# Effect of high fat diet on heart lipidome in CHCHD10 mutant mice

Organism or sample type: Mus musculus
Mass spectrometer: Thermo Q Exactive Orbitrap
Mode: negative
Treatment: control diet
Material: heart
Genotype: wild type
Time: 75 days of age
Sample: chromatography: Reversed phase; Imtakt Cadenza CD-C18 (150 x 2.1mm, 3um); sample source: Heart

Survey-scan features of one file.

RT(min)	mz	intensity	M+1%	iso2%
21.26	988.6120	4.9e4	-	-
21.28	930.6543	5.2e5	51	17
21.28	975.6350	1.1e5	62	-
21.28	686.5773	9.7e4	-	-
21.28	719.5643	7.5e4	49	-
21.28	211.4219	6.2e4	-	-
21.30	981.6523	5.3e5	58	16
21.30	785.6498	4.0e5	55	16
21.30	819.6334	2.4e5	-	-
21.30	929.6378	1.5e5	-	-
21.30	703.5688	1.5e5	46	-
21.30	986.7564	1.2e5	55	-
21.30	971.6215	9.4e4	53	48
21.30	960.6566	5.4e4	-	-
21.30	946.6295	4.3e4	-	-
21.32	875.6889	1.8e5	-	-
21.32	922.6958	1.6e5	70	-
21.32	1165.7678	1.1e5	78	29
21.32	845.7614	1.1e5	52	-
21.32	1117.6286	5.6e4	54	-
21.34	634.8825	3.0e5	47	31
21.34	874.5966	2.3e5	44	-
21.34	679.5088	2.0e5	40	39
21.34	706.5281	1.7e5	35	-
21.34	602.8926	1.7e5	42	-
21.34	265.1482	1.6e5	-	-
21.34	633.8863	1.6e5	-	-
21.34	893.6683	1.5e5	74	-
21.34	769.3537	1.5e5	21	-
21.34	632.8872	1.3e5	-	-
21.34	717.6012	1.2e5	37	-
21.34	1055.7344	1.1e5	68	29
21.34	771.3982	1.1e5	28	32
21.34	601.8968	9.5e4	-	-
21.34	726.6281	8.9e4	44	-
21.34	655.5093	8.8e4	-	-
21.34	966.7270	8.8e4	52	-
21.34	898.5978	8.6e4	62	-
21.34	627.5337	8.1e4	-	-
21.34	600.8972	8.0e4	-	-
21.34	949.7375	7.6e4	71	-
21.34	756.3554	7.6e4	-	-
21.34	656.5129	7.6e4	57	-
21.34	888.6329	7.4e4	-	-
21.34	769.3962	7.2e4	-	-
21.34	716.5979	6.9e4	-	-
21.34	629.4932	6.6e4	-	-
21.34	768.3991	6.2e4	-	-
21.34	975.7522	6.2e4	66	-
21.34	992.7441	6.1e4	63	-
21.34	770.3985	6.0e4	-	-
21.34	570.9022	5.7e4	-	-
21.34	977.7661	5.5e4	71	-
21.34	765.3973	4.9e4	-	-
21.34	804.3750	4.8e4	-	-
21.34	313.1651	4.3e4	-	-
21.34	600.5137	4.2e4	-	-
21.36	962.6890	1.3e5	58	-
21.36	271.0550	7.7e4	-	-
21.36	683.5310	6.1e4	-	-
21.36	942.5829	5.4e4	60	-
21.36	298.1568	5.2e4	-	-
21.36	810.6193	4.8e4	83	-
21.36	361.1637	4.7e4	-	-
21.38	249.9783	1.3e5	-	-
21.38	896.6793	9.2e4	49	-
21.38	254.0649	8.0e4	-	-
21.38	682.5311	7.1e4	-	-
21.38	713.6068	4.5e4	-	-
21.40	797.4143	4.8e4	-	-
21.42	875.6585	2.2e5	44	-
21.42	850.6365	7.9e4	50	-
21.42	754.3585	7.8e4	-	-
21.42	812.6640	6.5e4	45	-
21.44	782.3711	1.0e5	44	36
21.44	780.3747	8.8e4	51	-
21.44	898.6917	8.3e4	59	-
21.44	1139.7532	6.4e4	69	-
21.44	379.1566	6.4e4	-	-
21.44	396.1465	6.1e4	-	-
21.44	1193.7901	5.7e4	-	-
21.44	248.9606	4.4e4	-	-
21.44	299.9193	4.1e4	-	-
21.46	893.6055	4.8e4	-	-
21.50	808.6217	5.3e5	56	16
21.50	833.6261	4.0e5	-	-
21.50	1191.7840	2.1e5	69	-
21.50	737.4909	7.7e4	49	-
21.50	876.6138	6.7e4	56	-
21.50	904.7456	4.6e4	72	-
21.50	771.4635	4.4e4	-	-
21.52	706.5613	4.5e5	45	10
21.52	592.5662	3.3e5	43	-
21.52	1018.7428	3.0e5	63	28
21.52	752.5519	1.6e5	52	-
21.52	717.4332	1.6e5	35	47
21.52	779.6524	9.8e4	45	-
21.52	964.7045	7.9e4	70	-
21.52	786.6033	7.8e4	70	-
21.52	410.1624	7.3e4	-	-
21.52	739.5740	5.9e4	-	-
21.52	918.7618	5.3e4	44	-
21.52	1031.7333	5.1e4	-	-
21.52	1086.7299	4.8e4	74	-
21.52	1035.7318	4.1e4	85	-
21.52	850.5988	4.1e4	-	-
21.54	782.6080	3.1e5	47	-
21.54	836.6171	1.6e5	41	-
21.54	644.5960	1.4e5	52	-
21.54	753.4094	7.2e4	33	110
21.54	757.6249	6.9e4	-	-
21.54	596.5633	6.8e4	-	-
21.54	1131.7661	6.0e4	77	-
21.54	1000.7371	5.6e4	-	-
21.54	1213.7665	5.0e4	-	-
21.54	727.4618	4.9e4	-	-
21.54	917.6013	4.8e4	-	-
21.54	805.4419	4.3e4	-	-
21.56	824.5812	2.0e5	52	-
21.56	1466.9748	1.8e5	46	-
21.56	841.5704	1.4e5	40	-
21.56	956.6591	7.5e4	54	-
21.56	769.4652	7.4e4	-	-
21.56	879.6459	7.3e4	58	-
21.56	1026.7529	6.7e4	70	-
21.56	900.6557	5.3e4	-	-
21.56	819.5891	4.2e4	-	-
21.58	885.7078	6.1e5	51	18
21.58	759.5990	1.5e5	34	-
21.58	622.5785	1.2e5	-	-
21.58	830.6753	1.1e5	-	-
21.58	798.5645	9.7e4	48	-
21.58	905.6619	9.3e4	61	-
21.58	815.5542	9.1e4	-	-
21.58	953.6969	8.9e4	53	-
21.58	670.6005	8.1e4	41	-
21.58	903.7019	6.8e4	-	-
21.58	1006.6742	6.7e4	-	-
21.58	955.6759	5.8e4	-	-
21.58	745.4473	4.9e4	-	-
21.58	1217.8002	4.6e4	-	-
21.58	492.1096	4.3e4	-	-
21.60	938.6869	4.2e5	58	26
21.60	618.5814	1.8e5	48	-
21.60	623.5755	1.5e5	-	-
21.60	957.6177	6.1e4	-	-
21.60	743.4482	5.0e4	-	-
21.62	848.6962	1.8e5	-	-
21.62	1033.7477	1.2e5	77	-
21.62	720.3715	9.7e4	-	-
21.62	763.5081	7.8e4	-	-
21.62	1464.9659	4.2e4	-	-
21.64	732.5770	4.7e5	51	13
21.64	894.6222	1.1e5	64	-
21.64	910.6620	1.0e5	-	-
21.64	960.6423	5.7e4	-	-
21.64	1218.8012	4.3e4	-	-
21.66	874.6981	2.4e5	49	-
21.66	943.6525	2.3e5	-	-
21.66	686.5772	2.2e5	52	-
21.66	1004.6181	1.7e5	51	-
21.66	703.5663	1.5e5	52	-
21.66	1013.6606	1.4e5	38	-
21.66	985.6372	1.1e5	81	60
21.66	805.6707	8.8e4	56	-
21.66	1139.8760	6.6e4	-	-
21.66	677.5467	6.4e4	-	-
21.66	624.5777	6.1e4	-	-
21.66	941.7008	4.1e4	-	-
21.68	1007.7330	4.8e5	60	26
21.68	917.6509	4.2e5	54	44
21.68	749.5891	3.9e5	57	16
21.68	1000.7713	2.1e5	54	-
21.68	989.6510	2.0e5	49	23
21.68	214.9258	1.4e5	-	-
21.68	973.6737	9.7e4	62	38
21.68	1046.6315	9.0e4	64	-
21.68	784.6230	8.7e4	-	-
21.68	1125.8638	8.7e4	52	-
21.68	1057.6369	7.6e4	78	-
21.68	1072.6035	7.1e4	57	-
21.68	1463.9614	6.8e4	-	-
21.68	215.1765	6.8e4	-	-
21.68	860.3654	6.0e4	-	-
21.68	1076.7749	6.0e4	-	-
21.68	860.8069	5.5e4	-	-
21.68	678.5496	5.3e4	-	-
21.68	903.7173	5.2e4	-	-
21.68	1006.6356	5.2e4	-	-
21.68	1079.6288	4.7e4	-	-
21.68	1028.6311	4.2e4	-	-
21.70	758.6024	4.4e5	-	-
21.70	642.5508	2.4e5	44	-
21.70	911.6610	2.0e5	62	-
21.70	1063.6566	1.4e5	62	-
21.70	1011.6401	1.1e5	-	-
21.70	834.6447	1.1e5	-	-
21.70	1080.6432	1.1e5	58	-
21.70	659.5410	8.8e4	41	-
21.70	1007.6223	6.6e4	73	-
21.70	760.6150	6.3e4	-	-
21.70	859.0364	4.9e4	73	-
21.70	1545.3842	4.7e4	-	-
21.70	1072.7606	4.7e4	-	-
21.70	777.6270	4.5e4	-	-
21.72	961.6597	2.8e5	47	21
21.72	1012.6572	2.7e5	-	-
21.72	1068.7571	5.9e4	85	-
21.72	740.6439	4.7e4	43	-
21.72	1003.6307	4.3e4	-	-
21.72	1019.6183	4.3e4	-	-
21.74	934.6406	2.1e5	46	37
21.74	1070.6131	4.1e4	-	-
21.76	914.6882	4.1e5	58	19
21.76	1052.7694	1.1e5	71	-
21.76	1029.6476	7.8e4	51	-
21.76	807.4258	4.8e4	-	-
21.76	931.6828	4.7e4	53	-
21.76	1097.6326	4.1e4	-	-
21.78	1002.6294	8.1e4	-	-
21.78	907.6233	4.6e4	-	-
21.80	889.6746	4.3e5	55	17
21.80	727.6221	3.8e5	47	12
21.80	710.6324	3.7e5	44	11
21.80	1057.7499	3.4e5	69	30
21.80	940.6702	1.4e5	49	-
21.80	700.6027	1.2e5	-	-
21.80	826.6785	1.1e5	52	-
21.80	865.6539	4.5e4	-	-
21.82	826.6356	2.7e5	49	11
21.82	725.6069	8.2e4	36	-
21.84	765.6267	2.1e5	49	-
21.86	640.5902	1.8e5	43	-
21.86	657.5813	1.3e5	46	-
21.86	868.6072	5.9e4	68	-
21.88	850.6347	5.8e5	53	16
21.88	800.6195	4.9e5	48	14
21.88	771.6405	2.4e5	49	13
21.88	791.6423	2.0e5	49	13
21.88	1083.7651	7.1e4	73	-
21.88	699.5903	7.1e4	-	-
21.88	494.1064	6.9e4	-	-
21.88	492.1097	6.2e4	-	-
21.88	918.6177	5.1e4	50	-
21.88	885.5971	5.0e4	-	-
21.88	935.6093	4.6e4	-	-
21.88	407.1878	4.4e4	-	-
21.90	701.6064	2.7e5	41	13
21.90	704.6221	1.3e5	47	-
21.90	720.5773	1.1e5	41	-
21.90	721.6120	9.7e4	48	-
21.90	984.7416	8.2e4	-	-
21.90	1048.7598	4.6e4	68	-
21.92	674.5873	9.1e4	47	38
21.92	606.5827	7.5e4	37	-
21.94	684.6163	2.9e5	48	12
21.94	902.6868	9.8e4	66	-
21.96	879.7018	1.1e5	32	-
21.96	886.6560	4.7e4	58	-
21.98	862.7109	5.2e5	30	6
21.98	846.6583	4.7e5	57	50
21.98	746.5935	9.4e4	-	-
21.98	930.6990	8.4e4	-	-
21.98	851.6757	5.1e4	57	-
21.98	1026.7544	4.8e4	68	-
22.00	705.5775	3.1e5	40	-
22.00	924.6767	2.9e5	57	14
22.00	941.6993	1.9e5	51	-
22.00	1149.7969	1.2e5	74	28
22.00	632.5976	7.1e4	-	-
22.00	717.7148	6.9e4	-	-
22.00	810.6843	5.9e4	67	-
22.00	992.6653	5.5e4	83	-
22.00	591.5811	4.9e4	-	-
22.00	633.5996	4.7e4	-	-
22.01	1541.9490	1.9e5	108	-
22.01	751.5686	1.5e5	66	-
22.01	900.7085	1.2e5	46	-
22.01	747.5968	8.1e4	40	-
22.01	958.6869	6.6e4	56	-
22.01	917.7755	4.4e4	76	-
22.01	778.6702	4.2e4	-	-
22.03	1415.9024	4.4e4	84	-
22.05	731.5990	8.6e4	51	-
22.05	754.6575	8.3e4	55	-
22.05	865.6704	7.7e4	66	-
22.05	393.1723	6.7e4	-	-
22.05	903.7609	5.9e4	-	-
22.05	424.1783	5.8e4	-	-
22.05	864.6794	4.8e4	-	-
22.05	977.7665	4.2e4	-	-
22.07	848.6788	2.9e5	-	-
22.07	1077.7366	1.3e5	69	22
22.07	1094.7261	1.1e5	61	29
22.07	983.7346	1.0e5	-	-
22.07	1123.7818	8.0e4	66	34
22.07	396.1465	7.9e4	-	-
22.07	714.6079	6.7e4	-	-
22.07	248.9220	5.9e4	-	-
22.09	312.1724	1.6e5	10	-
22.09	886.7024	5.9e4	-	-
22.09	795.9824	4.9e4	-	-
22.09	744.6285	4.5e4	-	-
22.11	1028.7703	2.4e5	65	-
22.11	633.8863	1.7e5	-	-
22.11	1054.7859	1.7e5	76	27
22.11	797.3846	1.2e5	-	-
22.11	782.3893	1.0e5	-	-
22.11	784.3869	1.0e5	37	35
22.11	601.8965	8.7e4	-	-
22.11	410.1623	7.6e4	34	-
22.11	298.1565	5.8e4	-	-
22.11	327.1804	4.9e4	-	-
22.11	631.8909	4.8e4	-	-
22.11	950.7331	4.5e4	57	-
22.11	976.7497	4.4e4	-	-
22.13	634.8821	3.2e5	44	42
22.13	602.8923	1.7e5	49	34
22.13	632.8871	1.5e5	-	-
22.13	873.6439	9.7e4	-	-
22.13	600.8966	9.1e4	-	-
22.13	1441.9171	8.5e4	110	-
22.13	745.6319	8.2e4	53	-
22.13	379.1566	7.5e4	-	-
22.13	804.5776	6.2e4	-	-
22.13	1060.7694	5.2e4	-	-
22.13	724.6467	5.2e4	-	-
22.13	570.9020	4.8e4	47	-
22.15	686.6005	2.1e5	15	33
22.15	326.1879	1.8e5	-	-
22.15	771.4800	1.7e5	51	60
22.15	814.6325	1.6e5	46	-
22.15	806.5985	1.4e5	63	-
22.15	810.6395	1.3e5	49	-
22.15	807.4579	1.1e5	-	-
22.15	852.6485	8.6e4	51	-
22.15	809.4544	8.6e4	-	-
22.15	1391.9020	6.2e4	76	-
22.15	846.6815	6.2e4	-	-
22.15	781.5101	6.1e4	47	-
22.15	851.5647	4.2e4	-	-
22.15	770.6339	4.2e4	-	-
22.17	646.6116	3.8e5	49	-
22.17	1035.7651	2.7e5	82	-
22.17	715.6192	1.5e5	41	-
22.17	833.7010	1.3e5	57	-
22.17	1589.9473	1.0e5	102	-
22.17	824.4969	6.0e4	-	-
22.17	885.5513	5.2e4	65	-
22.17	912.7698	5.0e4	86	-
22.17	746.4709	4.3e4	-	-
22.19	784.6233	2.7e5	55	-
22.19	1515.9289	1.9e5	103	-
22.19	1539.9289	1.3e5	93	-
22.19	907.6768	1.2e5	50	-
22.19	966.7188	7.6e4	78	-
22.19	735.6278	7.1e4	-	-
22.19	742.6049	6.5e4	-	-
22.19	655.5629	5.3e4	-	-
22.19	639.5750	4.5e4	-	-
22.19	880.6586	4.3e4	-	-
22.21	890.6867	5.8e5	58	18
22.21	760.6085	2.9e5	-	-
22.21	946.7909	2.7e5	69	-
22.21	958.7912	2.6e5	92	-
22.21	972.8066	2.5e5	69	23
22.21	698.6309	2.3e5	39	12
22.21	1367.9030	1.9e5	61	-
22.21	986.8223	1.8e5	70	22
22.21	718.6377	1.2e5	49	-
22.21	858.7084	1.1e5	-	-
22.21	807.6838	1.1e5	34	-
22.21	933.6949	9.5e4	60	-
22.21	944.7749	9.2e4	73	-
22.21	886.7555	7.1e4	-	-
22.21	728.6433	6.5e4	-	-
22.21	984.6914	6.4e4	-	-
22.21	638.5728	6.0e4	-	-
22.21	850.5630	5.7e4	-	-
22.21	692.5404	4.7e4	-	-
22.21	716.5881	4.3e4	-	-
22.23	620.5967	4.3e5	44	12
22.23	932.7759	2.6e5	77	29
22.23	676.6251	1.7e5	37	-
22.23	758.6070	1.4e5	44	-
22.23	1085.7801	1.1e5	68	32
22.23	780.5828	1.0e5	-	-
22.23	918.7606	1.0e5	78	-
22.23	765.5226	6.9e4	-	-
22.23	761.5272	4.2e4	-	-
22.25	734.5924	3.3e5	51	13
22.25	786.6348	1.5e5	45	-
22.25	870.7051	8.0e4	41	-
22.25	878.6633	7.8e4	-	-
22.25	1544.1716	6.7e4	113	-
22.27	761.6121	1.5e5	27	-
22.27	624.5939	1.4e5	52	-
22.27	1004.7701	1.4e5	69	28
22.27	1030.7824	9.0e4	86	37
22.27	1582.9228	8.3e4	68	49
